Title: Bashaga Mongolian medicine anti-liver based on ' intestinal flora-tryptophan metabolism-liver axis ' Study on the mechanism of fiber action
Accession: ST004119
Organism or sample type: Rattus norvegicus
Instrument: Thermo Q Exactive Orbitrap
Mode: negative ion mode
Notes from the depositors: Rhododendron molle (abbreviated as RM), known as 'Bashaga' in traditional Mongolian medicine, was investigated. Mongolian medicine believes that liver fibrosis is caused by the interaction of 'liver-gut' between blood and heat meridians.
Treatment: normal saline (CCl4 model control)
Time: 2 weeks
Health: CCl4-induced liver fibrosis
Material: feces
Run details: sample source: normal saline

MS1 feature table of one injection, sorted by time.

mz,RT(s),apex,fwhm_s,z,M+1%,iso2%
367.107,165,4.8e4,13,-,-,-
331.013,165,4.7e4,11,-,-,-
217.854,165,4.0e4,26,-,-,-
204.030,167,3.3e5,9,-,-,-
305.971,167,3.3e5,9,-,-,-
219.123,167,2.5e5,15,-,-,-
269.151,167,2.5e5,9,-,-,-
176.035,167,2.0e5,21,-,-,-
215.038,167,2.0e5,9,-,-,-
249.007,167,1.6e5,6,-,-,-
214.108,167,1.4e5,11,-,-,-
240.051,167,1.2e5,11,-,-,-
261.007,167,1.1e5,11,-,-,-
269.078,167,1.1e5,9,-,-,-
539.324,167,1.0e5,6,-,-,-
260.114,167,9.2e4,11,-,-,-
293.151,167,9.1e4,19,-,-,-
319.140,167,9.1e4,15,-,-,-
201.022,167,9.0e4,15,-,-,-
784.150,167,8.5e4,11,-,-,-
229.017,167,8.1e4,9,-,-,-
338.089,167,7.9e4,24,-,-,-
159.065,167,7.0e4,28,-,-,-
236.056,167,7.0e4,21,-,-,-
337.141,167,6.0e4,17,-,-,-
365.091,167,4.8e4,28,-,-,-
267.091,169,4.1e5,9,-,-,-
263.060,169,3.9e5,21,-,-,-
229.156,169,3.8e5,13,-,-,-
303.156,169,3.3e5,11,-,-,-
124.039,169,2.8e5,11,-,-,-
293.070,169,2.4e5,13,-,-,-
228.033,169,2.2e5,6,-,-,-
321.065,169,1.4e5,19,-,-,-
202.018,169,1.2e5,9,-,-,-
319.049,169,1.1e5,15,-,-,-
285.146,169,1.1e5,13,-,-,-
229.072,169,9.8e4,21,-,-,-
397.223,169,8.9e4,15,-,-,-
247.119,169,8.6e4,21,-,-,-
311.125,169,8.2e4,38,-,-,-
224.056,169,6.7e4,36,-,-,-
221.093,169,6.6e4,13,-,-,-
234.040,169,6.6e4,13,-,-,-
228.088,169,6.5e4,30,-,-,-
246.044,169,6.4e4,19,-,-,-
148.039,169,5.0e4,19,-,-,-
241.899,169,4.5e4,13,-,-,-
163.928,169,4.4e4,15,-,-,-
112.998,169,3.8e4,26,-,-,-
254.067,172,2.6e5,9,-,-,-
283.094,172,1.9e5,11,-,-,-
289.039,172,1.9e5,28,-,-,-
259.028,172,1.8e5,15,-,-,-
282.044,172,1.5e5,11,-,-,-
365.136,172,1.3e5,9,-,-,-
198.077,172,1.3e5,24,-,-,-
297.066,172,1.2e5,13,-,-,-
179.034,172,1.2e5,13,-,-,-
210.040,172,1.2e5,9,-,-,-
215.049,172,9.3e4,11,-,-,-
218.111,172,7.3e4,13,-,-,-
361.162,172,6.0e4,13,-,-,-
396.177,172,5.0e4,9,-,-,-
129.935,172,3.4e4,13,-,-,-
145.049,174,3.8e5,15,-,-,-
276.099,174,3.6e5,11,-,-,-
241.072,174,3.6e5,11,-,-,-
273.044,174,3.2e5,9,-,-,-
383.092,174,2.8e5,17,1,14,-
187.061,174,2.6e5,21,-,-,-
323.161,174,2.0e5,9,-,-,-
356.047,174,1.5e5,17,-,-,-
268.029,174,1.5e5,9,-,-,-
286.003,174,1.3e5,9,-,-,-
352.104,174,1.2e5,11,-,-,-
322.105,174,9.7e4,13,-,-,-
297.037,174,8.7e4,9,-,-,-
304.094,174,7.9e4,23,-,-,-
303.064,174,6.0e4,15,-,-,-
335.126,174,5.8e4,21,-,-,-
224.020,174,5.3e4,11,-,-,-
245.895,174,5.1e4,13,-,-,-
237.061,174,5.1e4,13,-,-,-
146.024,174,4.9e4,15,-,-,-
212.092,174,4.6e4,13,-,-,-
131.070,174,3.9e4,11,-,-,-
203.092,176,3.5e5,9,-,-,-
264.088,176,2.7e5,8,-,-,-
175.097,176,2.4e5,11,-,-,-
341.062,176,2.2e5,9,-,-,-
332.078,176,1.7e5,13,-,-,-
232.119,176,1.5e5,9,-,-,-
267.099,176,1.3e5,8,-,-,-
146.965,176,1.3e5,24,-,-,-
350.088,176,1.2e5,13,-,-,-
225.076,176,1.2e5,13,-,-,-
181.071,176,1.1e5,19,-,-,-
486.256,176,8.1e4,9,-,-,-
391.107,176,7.7e4,26,-,-,-
443.229,176,7.5e4,21,-,-,-
132.899,176,7.4e4,47,-,-,-
167.034,176,5.9e4,21,-,-,-
199.097,176,5.9e4,11,-,-,-
349.187,176,5.3e4,9,-,-,-
244.127,176,5.2e4,13,-,-,-
327.120,176,5.1e4,32,-,-,-
306.110,176,5.0e4,23,-,-,-
321.110,176,4.9e4,11,-,-,-
393.122,176,4.7e4,21,-,-,-
252.088,176,4.7e4,28,-,-,-
345.156,176,4.4e4,9,-,-,-
146.960,176,4.2e4,19,-,-,-
181.050,178,2.7e5,8,-,-,-
245.103,178,1.1e5,26,-,-,-
471.133,178,8.5e4,19,-,-,-
257.067,178,8.3e4,9,-,-,-
255.051,178,8.0e4,13,-,-,-
349.142,178,6.6e4,13,-,-,-
112.984,178,5.0e4,21,-,-,-
261.125,178,5.0e4,11,-,-,-
322.094,178,4.0e4,26,-,-,-
271.119,180,4.1e5,11,-,-,-
536.207,180,3.7e5,15,1,27,-
301.129,180,3.3e5,19,-,-,-
243.171,180,2.9e5,11,-,-,-
277.123,180,2.9e5,13,-,-,-
425.103,180,2.6e5,11,-,-,-
289.112,180,2.5e5,17,-,-,-
485.112,180,2.4e5,11,-,-,-
409.281,180,2.4e5,11,-,-,-
461.185,180,2.1e5,15,-,-,-
297.098,180,2.0e5,8,-,-,-
247.065,180,1.8e5,8,-,-,-
277.075,180,1.8e5,19,-,-,-
513.107,180,1.7e5,13,-,-,-
472.277,180,1.6e5,13,-,-,-
665.283,180,1.6e5,6,-,-,-
351.055,180,1.5e5,6,-,-,-
189.113,180,1.4e5,15,-,-,-
435.130,180,1.4e5,11,-,-,-
337.039,180,1.2e5,15,-,-,-
295.049,180,1.0e5,8,-,-,-
227.056,180,9.9e4,30,-,-,-
257.060,180,9.9e4,13,-,-,-
459.169,180,9.8e4,15,-,-,-
246.143,180,9.1e4,15,-,-,-
345.065,180,8.0e4,15,-,-,-
347.080,180,7.8e4,23,-,-,-
185.081,180,7.0e4,24,-,-,-
359.172,180,7.0e4,21,-,-,-
335.208,180,6.9e4,21,-,-,-
261.080,180,6.7e4,19,-,-,-
262.035,180,6.7e4,15,-,-,-
287.060,180,6.2e4,23,-,-,-
319.122,180,5.6e4,15,-,-,-
333.101,182,5.0e5,11,-,-,-
257.103,182,5.0e5,19,-,-,-
361.096,182,4.6e5,13,1,19,-
363.160,182,4.6e5,9,-,-,-
350.968,182,4.3e5,9,-,-,-
242.022,182,4.2e5,6,-,-,-
207.043,182,4.1e5,9,-,-,-
441.123,182,4.0e5,11,-,-,-
114.933,182,3.9e5,38,-,-,-
235.064,182,3.9e5,19,-,-,-
291.024,182,3.7e5,9,-,-,-
274.033,182,3.4e5,15,-,-,-
466.010,182,3.2e5,6,-,-,-
261.134,182,3.1e5,30,-,-,-
335.117,182,3.0e5,11,-,-,-
147.031,182,2.9e5,6,-,-,-
483.096,182,2.5e5,11,-,-,-
289.998,182,2.3e5,9,-,-,-
279.091,182,2.3e5,8,-,-,-
322.961,182,2.0e5,9,-,-,-
135.970,182,1.9e5,13,-,-,-
353.127,182,1.9e5,8,-,-,-
281.070,182,1.9e5,13,-,-,-
118.926,182,1.8e5,127,-,-,-
259.072,182,1.7e5,8,-,-,-
346.974,182,1.7e5,9,-,-,-
349.096,182,1.6e5,21,-,-,-
265.075,182,1.6e5,24,-,-,-
325.184,182,1.5e5,15,-,-,-
171.019,182,1.5e5,30,-,-,-
453.086,182,1.4e5,13,-,-,-
308.078,182,1.4e5,11,-,-,-
339.111,182,1.3e5,11,-,-,-
233.049,182,1.3e5,8,-,-,-
330.204,182,1.2e5,13,-,-,-
331.086,182,1.0e5,23,-,-,-
357.214,182,7.9e4,11,-,-,-
243.087,182,7.2e4,30,-,-,-
287.104,182,7.2e4,13,-,-,-
457.118,182,6.9e4,11,-,-,-
347.172,182,5.2e4,21,-,-,-
282.098,182,5.1e4,19,-,-,-
305.106,184,5.1e5,11,-,-,-
345.101,184,4.9e5,34,1,19,-
